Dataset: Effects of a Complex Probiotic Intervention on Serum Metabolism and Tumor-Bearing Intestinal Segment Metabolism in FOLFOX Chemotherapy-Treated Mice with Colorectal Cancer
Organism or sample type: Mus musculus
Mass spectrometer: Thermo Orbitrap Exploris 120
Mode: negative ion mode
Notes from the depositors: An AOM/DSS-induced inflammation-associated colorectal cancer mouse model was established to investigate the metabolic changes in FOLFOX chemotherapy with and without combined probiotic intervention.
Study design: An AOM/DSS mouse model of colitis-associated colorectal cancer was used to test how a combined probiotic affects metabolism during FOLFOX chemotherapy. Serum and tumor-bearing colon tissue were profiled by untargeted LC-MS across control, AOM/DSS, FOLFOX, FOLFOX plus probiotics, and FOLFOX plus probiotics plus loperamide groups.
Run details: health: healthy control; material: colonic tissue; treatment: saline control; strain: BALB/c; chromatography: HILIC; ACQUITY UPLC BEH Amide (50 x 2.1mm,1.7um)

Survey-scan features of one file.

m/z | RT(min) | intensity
381.096 | 1.69 | 1.9e5
364.069 | 1.69 | 1.9e5
158.082 | 1.69 | 1.9e5
520.374 | 1.69 | 1.6e5
152.071 | 1.69 | 1.6e5
214.108 | 1.69 | 1.5e5
1109.842 | 1.69 | 1.5e5
161.035 | 1.69 | 1.5e5
82.060 | 1.69 | 1.4e5
98.049 | 1.69 | 1.4e5
103.031 | 1.69 | 1.4e5
763.553 | 1.70 | 1.5e6
787.595 | 1.70 | 1.5e6
115.040 | 1.70 | 8.9e5
805.599 | 1.70 | 6.9e5
231.043 | 1.70 | 6.3e5
687.546 | 1.70 | 4.7e5
453.153 | 1.70 | 4.3e5
197.056 | 1.70 | 3.8e5
837.595 | 1.70 | 3.6e5
185.056 | 1.70 | 3.2e5
786.574 | 1.70 | 3.2e5
775.594 | 1.70 | 3.2e5
602.300 | 1.70 | 2.8e5
532.375 | 1.70 | 2.7e5
84.951 | 1.70 | 2.6e5
142.020 | 1.70 | 2.4e5
819.539 | 1.70 | 2.3e5
296.099 | 1.70 | 2.1e5
544.375 | 1.70 | 1.9e5
798.575 | 1.70 | 1.7e5
1107.828 | 1.70 | 1.7e5
328.235 | 1.70 | 1.7e5
327.133 | 1.70 | 1.6e5
248.078 | 1.70 | 1.6e5
800.589 | 1.71 | 1.7e6
735.518 | 1.71 | 7.2e5
859.555 | 1.71 | 3.6e5
875.573 | 1.71 | 2.9e5
322.113 | 1.71 | 2.2e5
580.294 | 1.71 | 1.7e5
835.510 | 1.71 | 1.7e5
846.559 | 1.71 | 1.6e5
84.620 | 1.72 | 1.2e6
155.001 | 1.72 | 1.2e6
803.588 | 1.72 | 8.0e5
233.029 | 1.72 | 7.9e5
289.066 | 1.72 | 7.5e5
366.134 | 1.72 | 7.0e5
762.540 | 1.72 | 6.3e5
843.584 | 1.72 | 5.8e5
84.732 | 1.72 | 5.0e5
325.062 | 1.72 | 2.1e5
184.061 | 1.72 | 2.0e5
235.973 | 1.72 | 2.0e5
112.015 | 1.72 | 1.8e5
183.027 | 1.72 | 1.8e5
80.965 | 1.73 | 1.3e6
747.563 | 1.73 | 9.7e5
567.339 | 1.73 | 8.2e5
566.379 | 1.73 | 7.1e5
479.276 | 1.73 | 6.7e5
110.975 | 1.73 | 6.5e5
374.074 | 1.73 | 5.6e5
154.050 | 1.73 | 3.5e5
630.374 | 1.73 | 3.0e5
688.547 | 1.73 | 2.3e5
138.055 | 1.73 | 2.0e5
626.344 | 1.74 | 1.3e6
146.027 | 1.74 | 8.2e5
371.242 | 1.74 | 6.7e5
605.319 | 1.74 | 6.7e5
578.300 | 1.74 | 6.6e5
979.628 | 1.74 | 5.1e5
103.039 | 1.74 | 3.6e5
516.343 | 1.74 | 3.2e5
95.025 | 1.74 | 2.7e5
364.123 | 1.74 | 2.7e5
603.376 | 1.74 | 2.1e5
224.032 | 1.74 | 1.7e5
273.170 | 1.74 | 1.6e5
709.503 | 1.74 | 1.6e5
504.344 | 1.74 | 1.6e5
514.305 | 1.75 | 1.8e6
156.990 | 1.75 | 1.5e6
386.074 | 1.75 | 1.4e6
869.551 | 1.75 | 9.7e5
540.323 | 1.75 | 9.4e5
733.547 | 1.75 | 7.8e5
478.328 | 1.75 | 7.1e5
73.029 | 1.75 | 6.7e5
162.022 | 1.75 | 6.3e5
148.007 | 1.75 | 4.9e5
893.550 | 1.75 | 3.6e5
666.468 | 1.75 | 3.3e5
969.663 | 1.75 | 3.3e5
552.365 | 1.75 | 3.2e5
308.000 | 1.75 | 3.0e5
642.359 | 1.75 | 3.0e5
566.344 | 1.75 | 2.8e5
556.316 | 1.75 | 2.6e5
392.181 | 1.75 | 2.3e5
607.334 | 1.75 | 1.8e5
241.216 | 1.75 | 1.7e5
114.936 | 1.75 | 1.5e5
119.016 | 1.75 | 1.4e5
727.411 | 1.77 | 1.1e6
476.312 | 1.77 | 1.0e6
740.368 | 1.77 | 1.0e6
905.515 | 1.77 | 7.3e5
527.310 | 1.77 | 6.4e5
562.349 | 1.77 | 5.9e5
1164.862 | 1.77 | 5.6e5
546.316 | 1.77 | 5.0e5
742.383 | 1.77 | 4.9e5
967.648 | 1.77 | 4.7e5
756.400 | 1.77 | 4.5e5
547.274 | 1.77 | 4.2e5
134.047 | 1.77 | 4.2e5
434.237 | 1.77 | 4.0e5
871.570 | 1.77 | 3.9e5
664.453 | 1.77 | 3.4e5
953.632 | 1.77 | 3.3e5
655.356 | 1.77 | 3.1e5
563.248 | 1.77 | 3.0e5
520.256 | 1.77 | 2.7e5
360.158 | 1.77 | 2.4e5
895.566 | 1.77 | 2.3e5
309.278 | 1.77 | 1.7e5
365.013 | 1.77 | 1.5e5
486.297 | 1.78 | 1.3e6
528.307 | 1.78 | 1.1e6
98.394 | 1.78 | 1.1e6
656.337 | 1.78 | 1.0e6
526.294 | 1.78 | 9.0e5
867.536 | 1.78 | 7.4e5
577.360 | 1.78 | 6.1e5
423.153 | 1.78 | 3.8e5
1005.627 | 1.78 | 3.6e5
1007.642 | 1.78 | 3.0e5
951.615 | 1.78 | 2.5e5
454.118 | 1.78 | 2.5e5
294.077 | 1.78 | 2.4e5
104.034 | 1.78 | 2.2e5
947.583 | 1.78 | 2.2e5
636.324 | 1.78 | 1.9e5
236.104 | 1.78 | 1.6e5
600.501 | 1.78 | 1.5e5
641.088 | 1.78 | 1.5e5
544.299 | 1.79 | 1.1e6
907.529 | 1.79 | 5.3e5
155.020 | 1.79 | 4.2e5
843.537 | 1.79 | 3.5e5
983.642 | 1.79 | 3.4e5
987.581 | 1.79 | 3.2e5
86.024 | 1.79 | 2.8e5
949.600 | 1.79 | 2.7e5
939.618 | 1.79 | 2.6e5
562.221 | 1.79 | 2.5e5
307.263 | 1.79 | 1.8e5
356.170 | 1.79 | 1.7e5
179.031 | 1.79 | 1.7e5
350.107 | 1.79 | 1.7e5
581.318 | 1.79 | 1.5e5
98.395 | 1.80 | 1.8e6
525.292 | 1.80 | 1.3e6
915.620 | 1.80 | 1.2e6
256.235 | 1.80 | 1.0e6
913.573 | 1.80 | 9.0e5
98.506 | 1.80 | 8.2e5
560.273 | 1.80 | 7.4e5
653.340 | 1.80 | 6.4e5
638.437 | 1.80 | 4.8e5
640.344 | 1.80 | 4.6e5
98.021 | 1.80 | 4.1e5
714.353 | 1.80 | 3.2e5
241.046 | 1.80 | 2.7e5
536.334 | 1.80 | 2.7e5
98.171 | 1.80 | 2.6e5
474.297 | 1.80 | 2.0e5
115.575 | 1.80 | 1.6e5
247.111 | 1.81 | 1.3e6
578.343 | 1.81 | 1.2e6
293.175 | 1.81 | 1.1e6
871.527 | 1.81 | 9.6e5
923.586 | 1.81 | 7.8e5
473.115 | 1.81 | 7.7e5
636.422 | 1.81 | 5.0e5
109.040 | 1.81 | 5.0e5
367.098 | 1.81 | 4.4e5
112.040 | 1.81 | 3.8e5
963.575 | 1.81 | 3.7e5
599.497 | 1.81 | 3.5e5
921.568 | 1.81 | 2.9e5
275.022 | 1.81 | 2.6e5
116.071 | 1.81 | 2.1e5
311.000 | 1.81 | 1.9e5
148.040 | 1.81 | 1.8e5
96.009 | 1.81 | 1.4e5
181.000 | 1.82 | 1.0e6
